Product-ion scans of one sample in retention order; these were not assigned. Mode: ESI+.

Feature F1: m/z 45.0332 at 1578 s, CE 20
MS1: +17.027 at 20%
42.9310 (100)

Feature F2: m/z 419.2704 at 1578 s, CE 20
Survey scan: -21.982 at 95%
419.2720 (100), 80.9473 (60), 245.9107 (44), 312.9399 (37), 325.8277 (34), 269.8694 (23), 49.0688 (10), 60.0112 (10), 76.9632 (10), 103.9884 (10), 105.0780 (10), 130.0945 (10), 135.0437 (10), 186.8530 (10), 269.2686 (10), 312.1430 (10), 361.1761 (10), 376.0399 (10)

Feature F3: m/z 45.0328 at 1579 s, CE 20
44.9837 (100)

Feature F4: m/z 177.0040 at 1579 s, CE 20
55.9332 (100), 44.2865 (13), 50.0235 (13), 58.5397 (13), 75.8065 (13), 97.9964 (13), 98.5605 (13), 101.4161 (13), 123.6317 (13), 126.4861 (13), 151.4325 (13), 163.2536 (13), 172.4672 (13)

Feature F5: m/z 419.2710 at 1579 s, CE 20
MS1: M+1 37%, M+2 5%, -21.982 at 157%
419.2680 (100), 139.0434 (63), 149.0242 (42), 359.2189 (36), 249.0652 (31), 54.0500 (9), 150.0008 (9), 212.8491 (9), 246.2263 (9), 267.0500 (9), 302.0679 (9), 376.1436 (9)

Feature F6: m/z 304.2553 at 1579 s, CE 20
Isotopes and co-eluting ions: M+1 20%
83.0191 (100), 206.9355 (96), 209.0806 (79), 175.1446 (77), 167.8661 (57), 166.9597 (46), 103.9596 (16), 117.9984 (16), 140.8584 (16), 146.8547 (16), 167.0813 (16), 234.1022 (16)

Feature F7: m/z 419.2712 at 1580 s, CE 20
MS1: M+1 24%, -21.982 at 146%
419.2699 (100), 139.8849 (34), 96.9209 (33), 40.9606 (29), 359.2187 (28), 178.0427 (27), 275.9712 (25), 341.8767 (12), 204.8136 (7), 245.0783 (7), 303.8406 (7), 348.1763 (7), 348.7866 (7), 392.4106 (7)

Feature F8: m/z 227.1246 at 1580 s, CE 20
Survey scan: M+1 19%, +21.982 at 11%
46.0422 (100), 44.0507 (84), 74.0136 (18), 154.1602 (18), 205.1017 (18)

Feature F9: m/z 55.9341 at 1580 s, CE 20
55.9339 (100), 41.8829 (10), 48.1909 (10), 50.0791 (10)

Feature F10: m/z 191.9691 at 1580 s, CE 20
173.1347 (100), 164.9849 (70), 142.0548 (21), 165.0155 (21)

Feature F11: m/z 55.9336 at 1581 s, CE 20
55.9360 (100), 46.1785 (25), 49.9280 (25)

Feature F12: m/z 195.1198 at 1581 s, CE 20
45.0334 (100), 115.9128 (15), 125.9916 (15), 182.1945 (15)

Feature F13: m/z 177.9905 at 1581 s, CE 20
72.9362 (100), 48.3918 (20), 70.7564 (20), 100.5821 (20), 107.1682 (20), 116.1126 (20), 133.0602 (20)

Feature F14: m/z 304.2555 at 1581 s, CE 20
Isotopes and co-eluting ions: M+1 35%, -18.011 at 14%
96.0364 (100), 41.0398 (91), 130.0608 (89), 43.0517 (83), 199.9710 (66), 123.9495 (60), 144.1003 (17), 147.9902 (17), 199.0404 (17)

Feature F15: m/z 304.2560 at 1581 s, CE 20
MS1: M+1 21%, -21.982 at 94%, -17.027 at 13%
168.8783 (100), 231.0800 (81), 152.9310 (74), 101.0352 (66), 135.9163 (34), 211.2049 (26), 156.9162 (16), 89.9444 (15), 118.1436 (15), 188.9601 (15), 193.9007 (15), 194.1109 (15), 198.9073 (15), 210.9136 (15), 256.1097 (15), 268.7118 (15), 292.3516 (15), 299.0379 (15)

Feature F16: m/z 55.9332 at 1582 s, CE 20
55.9340 (100), 50.4870 (12)

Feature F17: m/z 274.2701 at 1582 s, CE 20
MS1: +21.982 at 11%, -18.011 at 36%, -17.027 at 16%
274.2704 (100), 44.0484 (74), 176.9754 (46), 55.9217 (11), 112.1500 (11), 138.0078 (11), 184.0278 (11), 187.9116 (11), 202.1278 (11), 241.0011 (11), 256.1450 (11)

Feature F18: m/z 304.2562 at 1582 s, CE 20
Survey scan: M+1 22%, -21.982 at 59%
219.0806 (100), 71.0661 (16), 86.0072 (16), 115.1020 (16), 141.8151 (16), 182.1945 (16), 187.9676 (16), 212.9042 (16), 222.0405 (16), 237.9511 (16), 256.1651 (16)

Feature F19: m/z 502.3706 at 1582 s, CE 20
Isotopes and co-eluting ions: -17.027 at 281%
339.9140 (100), 43.0225 (94), 382.2993 (64), 311.2904 (60), 248.8438 (46), 345.7463 (40), 133.0854 (36), 342.9431 (36), 384.3709 (36), 53.9888 (18), 63.0063 (18), 158.9486 (18), 203.2018 (18), 232.0625 (18), 294.7698 (18), 339.8276 (18), 356.1101 (18), 444.8940 (18)

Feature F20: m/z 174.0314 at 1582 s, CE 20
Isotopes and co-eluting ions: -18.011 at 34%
65.1019 (100), 77.9231 (100), 85.3395 (100), 85.6534 (100), 100.9481 (100), 119.1743 (100), 148.5145 (100)

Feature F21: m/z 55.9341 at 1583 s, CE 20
55.9344 (100), 46.2961 (12), 49.0677 (12)

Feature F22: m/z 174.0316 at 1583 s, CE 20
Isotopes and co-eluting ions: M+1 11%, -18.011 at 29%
60.1964 (100), 61.1070 (100), 61.4010 (100), 63.3861 (100), 67.7664 (100), 76.7289 (100), 84.0435 (100), 109.3317 (100), 114.2772 (100), 123.7296 (100), 133.1291 (100), 133.6119 (100), 140.5564 (100), 146.3428 (100), 149.6449 (100), 150.3089 (100), 157.7086 (100), 166.6387 (100)

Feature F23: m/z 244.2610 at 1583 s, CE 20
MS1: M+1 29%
57.0679 (100), 244.2584 (90), 106.9324 (17), 140.9181 (17), 195.0712 (17)

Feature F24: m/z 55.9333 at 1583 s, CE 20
55.9328 (100), 52.4626 (45)

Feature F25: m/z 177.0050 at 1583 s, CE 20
56.9664 (100), 166.9397 (76), 125.9528 (29), 57.4577 (26), 59.4403 (26), 66.1536 (26), 70.0877 (26), 72.8151 (26), 83.9542 (26), 93.5332 (26), 95.6088 (26), 115.4091 (26), 170.0852 (26)

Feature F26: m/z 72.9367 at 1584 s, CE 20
43.0167 (100), 44.8173 (14), 45.3619 (14), 46.1337 (14), 46.1871 (14), 52.6540 (14), 63.8977 (14)

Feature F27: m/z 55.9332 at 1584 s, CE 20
41.3234 (100), 53.6832 (100)

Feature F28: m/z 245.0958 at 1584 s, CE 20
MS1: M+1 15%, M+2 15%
47.9468 (100), 52.0354 (100), 98.8947 (100), 112.0069 (100), 170.8363 (100), 179.1460 (100), 201.9669 (100)

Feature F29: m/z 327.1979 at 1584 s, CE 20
45.0348 (100), 133.0838 (69), 55.9321 (58), 241.2309 (57), 193.0658 (47), 327.2010 (34), 266.8856 (11), 119.9683 (9), 124.0235 (9), 212.1709 (9), 231.8184 (9), 242.1933 (9), 272.8706 (9), 284.0482 (9), 310.9833 (9)

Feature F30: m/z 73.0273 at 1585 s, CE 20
46.2897 (100), 48.4356 (100), 53.9391 (100), 55.9428 (100), 58.9662 (100), 67.3117 (100)

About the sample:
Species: Homo sapiens
Acquired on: Bruker TIMS tof MS
This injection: material: urine; extract: FASP filtrate; factor: Metabolite peak Area; chromatography: Reversed phase; Bruker Intensity Solo 1.8 C18-2 (2.1 × 100 mm 1.8 μm 90 Å)
Study: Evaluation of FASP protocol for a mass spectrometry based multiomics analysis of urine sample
